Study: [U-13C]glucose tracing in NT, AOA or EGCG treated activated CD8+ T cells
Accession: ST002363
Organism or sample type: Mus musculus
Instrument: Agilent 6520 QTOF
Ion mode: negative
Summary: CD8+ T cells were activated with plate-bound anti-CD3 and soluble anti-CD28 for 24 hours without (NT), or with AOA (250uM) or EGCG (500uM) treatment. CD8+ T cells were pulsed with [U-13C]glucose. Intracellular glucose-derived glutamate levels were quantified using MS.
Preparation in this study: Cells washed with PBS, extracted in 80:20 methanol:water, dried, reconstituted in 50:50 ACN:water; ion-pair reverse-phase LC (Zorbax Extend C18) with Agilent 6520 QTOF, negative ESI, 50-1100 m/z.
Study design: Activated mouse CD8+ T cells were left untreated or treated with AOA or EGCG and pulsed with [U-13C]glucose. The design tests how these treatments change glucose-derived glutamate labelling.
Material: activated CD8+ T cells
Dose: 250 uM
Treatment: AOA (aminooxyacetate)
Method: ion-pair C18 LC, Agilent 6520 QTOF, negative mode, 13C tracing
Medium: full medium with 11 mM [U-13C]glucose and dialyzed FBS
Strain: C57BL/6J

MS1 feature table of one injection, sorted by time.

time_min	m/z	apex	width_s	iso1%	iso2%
6.18	1405.798	1.6e3	3	-	-
6.18	1269.301	1.6e3	1	-	-
6.19	1133.854	3.3e3	3	-	-
6.19	1337.813	1.8e3	3	-	-
6.19	1167.842	1.5e3	3	-	-
6.19	1235.826	1.4e3	2	-	-
6.19	1065.869	4.1e3	3	-	-
6.19	822.367	1.2e3	3	-	-
6.20	250.029	3.4e3	3	-	-
6.20	1201.839	3.0e3	3	-	-
6.20	114.055	1.8e3	3	-	-
6.20	862.941	1.8e3	1	-	-
6.20	1031.859	1.6e3	3	-	-
6.20	1099.851	1.6e3	3	-	-
6.20	958.340	1.3e3	3	-	-
6.20	1269.827	2.3e3	3	-	-
6.20	963.869	1.7e3	3	-	-
6.20	851.881	1.7e3	2	-	-
6.20	919.867	1.6e3	2	-	-
6.20	715.906	1.4e3	2	-	-
6.20	992.338	1.3e3	3	-	-
6.20	987.849	1.3e3	3	-	-
6.20	998.922	1.9e3	2	-	-
6.20	726.962	1.9e3	1	44	-
6.20	783.891	1.7e3	2	-	-
6.20	1066.909	1.6e3	2	43	-
6.20	1134.906	1.2e3	2	-	-
6.20	443.962	1.2e3	2	-	-
6.21	955.972	2.0e3	4	25	34
6.21	647.923	1.6e3	1	-	-
6.21	1055.837	1.4e3	3	44	-
6.21	856.360	1.3e3	3	90	-
6.22	716.848	1.7e3	1	-	-
6.22	376.904	1.2e3	4	-	-
6.23	580.868	1.8e3	5	-	-
6.23	924.347	1.2e3	4	-	-
6.23	1167.318	2.0e3	3	-	-
6.23	1060.321	1.2e3	4	-	-
6.23	822.844	1.2e3	2	-	-
6.23	716.841	1.5e3	2	-	-
